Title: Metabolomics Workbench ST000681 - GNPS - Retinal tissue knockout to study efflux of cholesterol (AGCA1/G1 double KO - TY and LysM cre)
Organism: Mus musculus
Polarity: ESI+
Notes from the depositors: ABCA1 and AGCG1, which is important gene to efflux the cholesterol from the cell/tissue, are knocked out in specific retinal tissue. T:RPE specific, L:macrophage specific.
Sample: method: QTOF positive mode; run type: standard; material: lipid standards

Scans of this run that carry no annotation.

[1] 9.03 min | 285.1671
strong (>30%): 173.0403 199.0241 285.1687
medium (5-30%): 138.9706 139.0769 142.0880 165.0026 183.0057 191.0496 201.1212 217.0271 226.9908 226.9982 229.0989
weak (<5%): 59.0589 88.1109 137.0593 147.1169 149.1232 156.9838 166.9847 183.0161 183.0238 201.0256 219.9730 227.0905 239.1729 267.1968

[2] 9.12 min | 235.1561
strong (>30%): 57.0721 179.1076
medium (5-30%): 101.0655 118.1257 123.0429 134.0681 174.0847
weak (<5%): 67.0562

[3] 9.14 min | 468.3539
strong (>30%): 366.2593 380.2730
medium (5-30%): 59.0549 115.0750 133.0844 149.0227 175.1306 279.0968 279.1603 283.1698 366.1218 380.3413 451.3636 468.3596
weak (<5%): 87.0452 88.1141 101.0596 117.0913 159.0694 195.1191 203.1305 284.2920 345.2427 366.2112 366.3687 380.2213 380.3795 451.3463

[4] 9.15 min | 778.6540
strong (>30%): 478.3878 579.5338 682.6266 764.5535 778.6547
medium (5-30%): 343.2590 491.3347 696.5909 702.6030 743.6161 761.6337
weak (<5%): 239.0565 255.0515 271.0447 468.3214 507.3299 679.6029 681.6098 681.6418 704.6017

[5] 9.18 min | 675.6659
strong (>30%): 360.3514 640.6279 642.4752
medium (5-30%): 281.2844 638.5925 641.6911 642.0868 642.3006 642.6680 642.8818 658.6394 675.6660
weak (<5%): 359.3467 641.9175 642.1229

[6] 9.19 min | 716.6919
strong (>30%): 59.0630 696.5948 716.6909
medium (5-30%): 680.6129
weak (<5%): 581.5446

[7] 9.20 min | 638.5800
strong (>30%): 57.0711 95.0876

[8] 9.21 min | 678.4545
strong (>30%): 643.6364
medium (5-30%): 361.3553 362.3583 638.6158 641.6306 642.6353 664.6462
weak (<5%): 360.3508 363.3609

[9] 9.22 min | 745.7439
strong (>30%): 643.6368
medium (5-30%): 88.1117 279.1593 391.2831 642.6425 703.6904
weak (<5%): 361.3595 362.3599 641.6213 641.6449 664.6270 664.6667 678.5959 678.6829 686.4263 703.6022

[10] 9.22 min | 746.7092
strong (>30%): 643.6337
medium (5-30%): 88.1129 89.0727 391.2802 641.6303 678.6750 703.6818 746.7090
weak (<5%): 89.1151 279.1617 362.3525 363.3599 640.6245 642.6196 664.6225 664.6609 680.6081 686.4750 686.6526 703.5113 703.7126

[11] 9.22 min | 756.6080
strong (>30%): 643.6321 756.6036
medium (5-30%): 355.2496 696.5809 746.7285
weak (<5%): 279.1575 337.2401 360.3477 361.3481 373.2594 391.2826 397.2859 415.3024 416.3011 635.5308 640.6337 641.6270 642.6318 664.6430 678.6613 680.6154 686.6230 703.5829 703.6878 745.5822 745.6941 745.7374 746.6678

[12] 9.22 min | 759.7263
strong (>30%): 696.5793 756.6028
medium (5-30%): 355.2503 373.2654 643.6379
weak (<5%): 102.0908 337.2378 397.2923 640.6320 745.7306 746.7081 746.7371 759.7271

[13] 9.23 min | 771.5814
strong (>30%): 680.6177 762.6176
medium (5-30%): 696.5831 756.6030 771.5804
weak (<5%): 343.2585 355.2532 640.6252 643.6300 702.5895 702.6142 711.5643 759.5963

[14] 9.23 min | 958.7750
strong (>30%): 680.6175 958.7662
medium (5-30%): 301.1394 756.6029 762.6143 771.5793
weak (<5%): 696.5798 711.5575

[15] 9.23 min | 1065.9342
strong (>30%): 680.6188
medium (5-30%): 301.1406 391.2828 640.6245 675.6662 958.7640 1065.9438
weak (<5%): 756.6060 762.6198 771.5743

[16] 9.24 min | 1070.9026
strong (>30%): 413.2638 680.6165 1070.8917
medium (5-30%): 301.1392 391.2789 640.6253 675.6638 958.7616
weak (<5%): 771.5868 1065.9285

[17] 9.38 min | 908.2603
strong (>30%): 906.2509 908.2549
medium (5-30%): 355.0698 429.0875 431.0851
weak (<5%): 239.0944 299.0611 356.0685 357.0677 359.0288 430.0906

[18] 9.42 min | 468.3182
strong (>30%): 301.1412 331.2101 367.2695 384.3352 468.3219
medium (5-30%): 175.1335 233.1729 283.1751 302.1446
weak (<5%): 59.0529 87.0432 115.0759 133.0860 177.1112 251.1813 309.2356 384.2281 384.2543 451.3656

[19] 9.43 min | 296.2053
strong (>30%): 149.0227
medium (5-30%): 130.1582 205.0844 279.1600
weak (<5%): 121.0284

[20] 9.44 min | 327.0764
strong (>30%): 149.0229 279.1687
medium (5-30%): 205.0861 303.1422 310.2305 327.0771
weak (<5%): 59.0524 98.9846 152.0657 153.0682 174.9923 215.0255 233.0328 251.0004 296.2980 303.1768

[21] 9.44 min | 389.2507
strong (>30%): 149.0225 389.2512
medium (5-30%): 205.0845 233.0387 279.1608 279.1814 303.1472 310.2299 327.0746 327.1797 327.2608
weak (<5%): 129.0515 152.0658 174.9885 175.0029 199.0256 220.9729 228.0922 250.9991 251.0448 299.1483 302.9659 303.1803 321.9797 326.9360 327.1459 372.2271 372.3074

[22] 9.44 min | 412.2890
strong (>30%): 389.2498
medium (5-30%): 59.0510 87.0437 149.0224 205.0890 279.1718 303.1443 327.0764 372.3278 389.1799 395.2661 412.2914
weak (<5%): 117.0890 175.1365 213.1126 220.9750 233.0433 250.9937 279.1531 296.3090 303.1693 327.0103 327.1713 327.1823 367.2695 388.0064 395.3004

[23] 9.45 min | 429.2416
strong (>30%): 413.2662
medium (5-30%): 301.1412 389.2492 417.2441 429.2435
weak (<5%): 412.2951

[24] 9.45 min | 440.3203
strong (>30%): 413.2671
medium (5-30%): 389.2538 417.2487 429.2485
weak (<5%): 87.0444 203.1241 279.1614 301.1461 327.0828 395.2614 412.2953 429.2209 429.3142

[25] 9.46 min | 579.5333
strong (>30%): 301.1408 579.5374
medium (5-30%): 413.2632 440.2925 449.3419
weak (<5%): 417.2475 429.2367

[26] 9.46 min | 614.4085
strong (>30%): 301.1421 579.5367
medium (5-30%): 413.2666 449.3467 579.2928
weak (<5%): 417.2439 429.2497 440.2827 449.3272 614.4078

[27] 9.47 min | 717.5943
strong (>30%): 301.1420 579.5321 699.4905 717.5920
medium (5-30%): 413.2637 429.2440 440.2744 449.3346 579.2981 601.5189 614.4200 614.4760 699.5798
weak (<5%): 184.0744 341.3237 413.2833 440.3118 563.3425 579.3653 699.6100 699.6285

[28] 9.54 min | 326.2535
strong (>30%): 309.2264
medium (5-30%): 59.0515 117.0908 175.1325 285.1678 326.2549
weak (<5%): 88.1118 158.0131 173.0398 181.0487 181.1715 193.1436 198.9867 233.1742 303.1777

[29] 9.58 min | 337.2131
strong (>30%): 59.0628
medium (5-30%): 149.0225 337.2148

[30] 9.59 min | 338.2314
strong (>30%): 59.0626
medium (5-30%): 60.0647 60.0824 88.1149 101.0589 149.0234 279.0954 293.1956 293.2302 321.1940 321.3104
weak (<5%): 87.0432 115.0743 131.0687 159.0636 167.1408 217.1413 219.0607 232.9851 256.2652 293.1732 336.1446

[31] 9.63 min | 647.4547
strong (>30%): 366.2631 371.2009 647.4589
medium (5-30%): 279.0934 301.1460 352.3539 371.1617 371.3202
weak (<5%): 347.1870 352.2390 366.1177 366.1974 366.3600 371.0344 371.2593 371.2862 441.2913

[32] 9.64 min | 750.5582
strong (>30%): 647.4558 750.5576
medium (5-30%): 88.1125 366.2643 371.1682 371.2047 441.2940 647.5576
weak (<5%): 279.0919 301.1407 347.1646 371.3133 647.3768 647.5944

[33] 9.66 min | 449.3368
strong (>30%): 59.0630 413.2670
medium (5-30%): 301.1416 449.3393

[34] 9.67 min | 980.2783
strong (>30%): 413.2665 449.3389 980.2695
medium (5-30%): 299.0621 355.0688 429.0867 503.1089
weak (<5%): 239.0936 295.1016 301.1403 359.0256 415.0395 449.2519 963.8024

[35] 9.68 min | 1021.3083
strong (>30%): 980.2825
medium (5-30%): 299.0602 355.0697 413.2643 429.0855 449.3393 503.1049 980.5992 1021.2983
weak (<5%): 59.0624 239.0931 359.0273 963.2582

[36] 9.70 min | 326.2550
strong (>30%): 59.0521 309.2264
medium (5-30%): 117.0911 175.1305 184.1446 261.1221 285.1671
weak (<5%): 57.0355 88.1123 115.0756 158.0119 173.0394 178.0482 183.1024 184.1837 193.1442 201.0574 219.0213 243.1081 261.1542 265.9916 303.1726

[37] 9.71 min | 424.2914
strong (>30%): 149.0242 309.2248 380.2785 424.2916
medium (5-30%): 101.0605 205.0840 239.1458 251.0456 279.0902 279.1552 285.1702 326.2105 326.2488 380.2211 407.3365
weak (<5%): 59.0500 88.1129 115.0731 133.0858 159.1009 173.0772 175.1379 217.1403 221.1333 233.1725 261.1270 326.1869 380.3470

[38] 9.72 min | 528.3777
strong (>30%): 413.2653 454.2992 528.3746
medium (5-30%): 301.1399 309.2235 380.2739 424.2865 511.3427
weak (<5%): 175.1351 203.1279 217.1402 419.3251 424.3297 424.3809

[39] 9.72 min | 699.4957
strong (>30%): 699.4865
medium (5-30%): 413.2659 454.2998 528.3729 579.5343 601.5137
weak (<5%): 120.9662 175.1308 203.1284 291.2136 301.1346 309.2227 380.2053 380.2758 409.2750 424.2644 424.2864 424.3075 424.3522 424.3896 429.2287 511.3314 511.3503 511.4694 528.3291 528.4349 528.5227

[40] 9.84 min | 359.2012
strong (>30%): 359.2029
medium (5-30%): 289.2018 307.2101 313.2000 324.2234 324.3268
weak (<5%): 142.9671 173.1180 203.1271 205.0857 231.1563 240.9072 255.1588 271.1865 279.1638 279.1832 283.0186 289.1246 292.9900 299.1433 301.1387 307.1694 317.9934 323.9416 324.1575 324.2840 341.2891 342.0931

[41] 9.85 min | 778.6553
strong (>30%): 359.2032 491.3383 743.6170 761.6353 778.6557
medium (5-30%): 239.0576 255.0536 271.0481 479.3042 507.3325 731.5848
weak (<5%): 227.0216 243.0154 289.0596 301.1393 313.1969 324.2365 324.3254 342.0971 579.5331 760.6464

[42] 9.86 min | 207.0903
strong (>30%): 121.9747 142.9480 151.0240 160.9612 165.9608 183.9728
medium (5-30%): 65.9274 80.9481 122.0370 123.0338 124.9396 125.0695 137.1071 148.1098 149.0207 150.0251 165.1059
weak (<5%): 53.0428 59.0489 59.0561 69.0678 119.0278 123.0921 151.0447 189.1630 197.9859

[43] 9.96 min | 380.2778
strong (>30%): 102.1282 301.1419
medium (5-30%): 380.2798
weak (<5%): 60.0825 149.0224

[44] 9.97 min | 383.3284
strong (>30%): 301.1409 383.3302
medium (5-30%): 380.2786
weak (<5%): 149.0228 157.0997 279.1552 365.3198 380.2330

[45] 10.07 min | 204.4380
strong (>30%): 123.0802 151.0751 163.9760 169.0866 187.0954
medium (5-30%): 102.9671 118.9433 121.9653 127.9552 141.0891 144.0315 145.9651 146.9717 149.0213 162.0043 162.0383 162.0684 169.1237 169.9692 180.0514 180.0780 181.9858 186.9913 187.1317 187.9759
weak (<5%): 81.0710 95.0876 181.0366

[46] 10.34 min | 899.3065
strong (>30%): 899.3026
medium (5-30%): 594.8450 595.8514 596.8567 610.8734 611.8787 612.8861
weak (<5%): 593.8385 597.8600 600.4998 602.5204 609.8724 613.8896

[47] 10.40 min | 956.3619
strong (>30%): 939.2824 956.3608
medium (5-30%): 59.0625 922.3002

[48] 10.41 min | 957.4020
strong (>30%): 59.0628 939.2780
medium (5-30%): 922.2977
weak (<5%): 954.3098

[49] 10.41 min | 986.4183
strong (>30%): 957.3664 986.4147
medium (5-30%): 88.1126 956.3525
weak (<5%): 939.2842

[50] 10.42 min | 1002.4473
strong (>30%): 986.4150 1002.4393
medium (5-30%): 102.1277 920.2908 957.3649
weak (<5%): 921.2932 956.3618

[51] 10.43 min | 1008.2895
strong (>30%): 923.3022 986.4163 1002.4388 1008.2892
medium (5-30%): 920.2885 921.2908 957.3636 964.3032 1002.2889 1003.2877
weak (<5%): 926.3206
